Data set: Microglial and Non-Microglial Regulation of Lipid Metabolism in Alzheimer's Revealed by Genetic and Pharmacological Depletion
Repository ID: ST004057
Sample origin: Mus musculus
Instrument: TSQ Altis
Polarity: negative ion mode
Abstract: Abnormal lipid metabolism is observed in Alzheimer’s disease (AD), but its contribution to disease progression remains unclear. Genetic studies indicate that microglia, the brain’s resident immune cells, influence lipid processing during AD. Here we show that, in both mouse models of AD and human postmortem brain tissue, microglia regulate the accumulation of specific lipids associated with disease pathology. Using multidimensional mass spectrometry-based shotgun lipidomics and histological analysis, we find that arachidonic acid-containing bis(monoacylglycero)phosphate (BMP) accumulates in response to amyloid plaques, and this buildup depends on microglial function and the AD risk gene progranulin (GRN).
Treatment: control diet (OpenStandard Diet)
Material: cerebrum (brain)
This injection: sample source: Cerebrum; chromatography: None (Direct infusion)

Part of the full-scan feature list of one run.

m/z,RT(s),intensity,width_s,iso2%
869.6,10,4.6e4,20,-
686.4,11,2.6e5,14,-
790.5,11,2.6e5,16,-
885.6,11,1.9e5,16,-
701.2,11,1.0e5,6,-
600.2,11,9.9e4,14,-
735.0,11,9.4e4,6,-
615.9,11,9.3e4,10,-
680.5,11,9.3e4,11,-
706.8,11,9.1e4,18,-
825.1,11,8.5e4,5,-
738.0,11,8.5e4,13,-
786.4,11,8.4e4,17,-
797.9,11,8.3e4,6,-
751.8,11,8.2e4,14,-
818.1,11,8.0e4,12,-
637.8,11,7.7e4,20,-
744.9,11,7.6e4,7,-
730.9,11,7.5e4,17,-
758.7,11,7.3e4,18,-
889.3,11,7.2e4,7,-
857.5,11,7.2e4,18,-
753.9,11,7.0e4,11,-
725.5,11,7.0e4,13,-
626.2,11,7.0e4,10,-
845.8,11,6.7e4,6,-
865.4,11,6.7e4,15,-
906.9,11,6.5e4,14,-
986.9,11,5.8e4,24,-
746.5,12,1.2e5,15,-
950.2,12,1.1e5,7,-
610.9,12,1.1e5,18,-
658.0,12,8.9e4,19,-
795.9,12,8.6e4,15,-
666.0,12,8.2e4,10,-
652.1,12,7.0e4,11,-
843.9,12,6.9e4,14,-
759.5,12,6.8e4,6,-
785.1,12,6.8e4,16,-
992.3,12,6.6e4,10,-
954.3,12,6.5e4,10,-
892.0,12,6.4e4,6,-
964.5,12,5.8e4,10,-
945.8,12,5.0e4,15,-
940.9,12,4.4e4,10,-
639.4,12,4.3e4,17,-
930.1,12,4.2e4,6,-
981.0,12,3.9e4,3,-
693.8,13,1.1e5,6,-
684.5,13,1.1e5,14,-
748.5,13,1.0e5,19,-
677.8,13,9.8e4,8,-
751.4,13,9.8e4,9,-
628.9,13,9.4e4,29,-
698.0,13,8.4e4,15,-
650.8,13,8.1e4,11,-
610.5,13,7.8e4,10,-
641.1,13,7.8e4,8,-
697.2,13,7.8e4,13,-
634.8,13,7.7e4,8,-
772.2,13,7.1e4,20,-
673.9,13,7.0e4,16,-
733.4,13,6.9e4,6,-
698.6,13,6.8e4,7,-
826.8,13,6.5e4,22,-
749.2,13,6.5e4,14,-
947.7,13,6.0e4,6,-
978.9,13,5.3e4,8,-
966.8,13,5.3e4,20,-
973.9,13,5.1e4,12,-
999.0,13,5.1e4,11,-
957.0,13,4.8e4,12,-
972.8,13,4.7e4,7,-
762.6,14,1.2e5,12,-
612.9,14,1.1e5,18,-
824.5,14,1.0e5,12,-
645.0,14,9.7e4,10,-
722.5,14,9.3e4,14,-
639.9,14,8.8e4,18,-
627.9,14,8.7e4,17,-
814.4,14,8.0e4,5,-
843.1,14,7.6e4,17,-
844.8,14,7.6e4,18,-
846.7,14,6.7e4,15,-
617.9,14,6.6e4,15,-
703.9,14,6.5e4,10,-
914.6,14,5.8e4,19,-
768.8,14,1.1e5,11,-
653.1,14,8.7e4,4,-
792.2,14,8.6e4,7,-
619.4,14,8.5e4,6,-
611.9,14,7.9e4,19,-
664.7,14,7.8e4,16,-
891.6,14,7.5e4,9,-
750.8,14,7.4e4,4,-
856.1,14,7.2e4,6,-
640.6,14,7.2e4,14,-
667.1,14,7.0e4,14,-
810.8,14,7.0e4,11,-
957.9,14,7.0e4,6,-
650.4,14,6.7e4,10,-
656.4,14,6.6e4,10,-
722.1,14,6.6e4,22,-
675.3,14,6.5e4,10,-
944.1,14,6.3e4,17,-
872.1,14,6.2e4,12,-
782.9,14,6.2e4,10,-
803.9,14,6.2e4,20,-
635.8,14,6.1e4,15,-
761.7,14,5.9e4,10,-
831.7,14,5.8e4,12,-
669.3,14,5.7e4,9,-
961.8,14,5.1e4,6,-
894.8,14,4.3e4,6,-
659.0,15,1.1e5,14,-
609.0,15,1.1e5,16,-
630.8,15,1.0e5,9,-
747.6,15,9.9e4,9,-
744.0,15,9.7e4,12,-
719.4,15,9.5e4,13,-
620.3,15,8.7e4,15,-
822.0,15,8.6e4,6,-
620.9,15,8.4e4,19,-
624.3,15,8.2e4,18,-
890.5,15,7.3e4,17,-
780.5,15,7.1e4,21,-
983.0,15,6.7e4,4,-
742.5,15,6.6e4,10,-
845.4,15,6.3e4,6,-
660.3,15,6.3e4,5,-
934.0,15,5.9e4,18,-
755.6,15,5.8e4,16,-
997.4,15,5.6e4,10,-
969.8,15,5.2e4,5,-
923.2,15,5.0e4,10,-
710.1,16,9.8e4,18,-
776.3,16,9.7e4,15,-
763.5,16,9.6e4,14,-
747.3,16,9.2e4,9,-
614.9,16,9.2e4,12,-
728.8,16,8.7e4,10,-
614.0,16,8.3e4,12,-
736.2,16,7.9e4,7,-
602.2,16,7.7e4,10,-
773.1,16,7.2e4,13,-
689.5,16,6.6e4,4,-
909.8,16,6.5e4,12,-
750.0,16,6.5e4,5,-
963.7,16,6.3e4,11,-
874.6,16,6.2e4,8,-
662.3,16,6.0e4,19,-
627.2,16,6.0e4,6,-
917.8,16,5.4e4,17,-
901.1,16,5.3e4,14,-
739.4,16,5.3e4,6,-
946.9,16,5.3e4,8,-
841.0,16,5.2e4,6,-
896.9,16,4.8e4,18,-
853.9,16,4.8e4,9,-
999.5,16,4.4e4,6,-
680.1,16,4.3e4,6,-
978.0,16,4.0e4,10,-
847.2,16,3.8e4,6,-
927.2,16,3.6e4,10,-
694.9,17,9.7e4,3,-
708.2,17,9.2e4,9,-
607.0,17,9.0e4,16,-
661.2,17,8.5e4,6,-
638.7,17,8.4e4,20,-
680.9,17,8.2e4,10,-
710.9,17,8.0e4,17,-
665.6,17,7.7e4,9,-
783.6,17,7.7e4,10,-
731.9,17,7.6e4,16,-
787.5,17,7.5e4,11,-
609.8,17,7.3e4,16,-
608.6,17,7.1e4,12,-
868.7,17,6.9e4,8,-
863.4,17,6.0e4,18,-
943.6,17,5.9e4,18,-
974.4,17,5.3e4,7,-
815.6,17,4.9e4,11,-
910.3,17,4.2e4,7,-
766.6,18,1.9e5,15,-
643.0,18,9.1e4,12,-
606.0,18,9.0e4,12,-
760.1,18,8.0e4,24,-
809.2,18,7.8e4,6,-
919.8,18,7.8e4,5,-
682.0,18,7.1e4,10,-
860.7,18,7.0e4,11,-
692.6,18,6.9e4,13,-
880.8,18,6.8e4,10,-
740.3,18,6.8e4,21,-
712.9,18,6.6e4,19,-
967.9,18,6.5e4,12,-
816.9,18,6.3e4,4,-
820.3,18,6.2e4,8,-
891.1,18,5.7e4,8,-
828.0,18,5.6e4,11,-
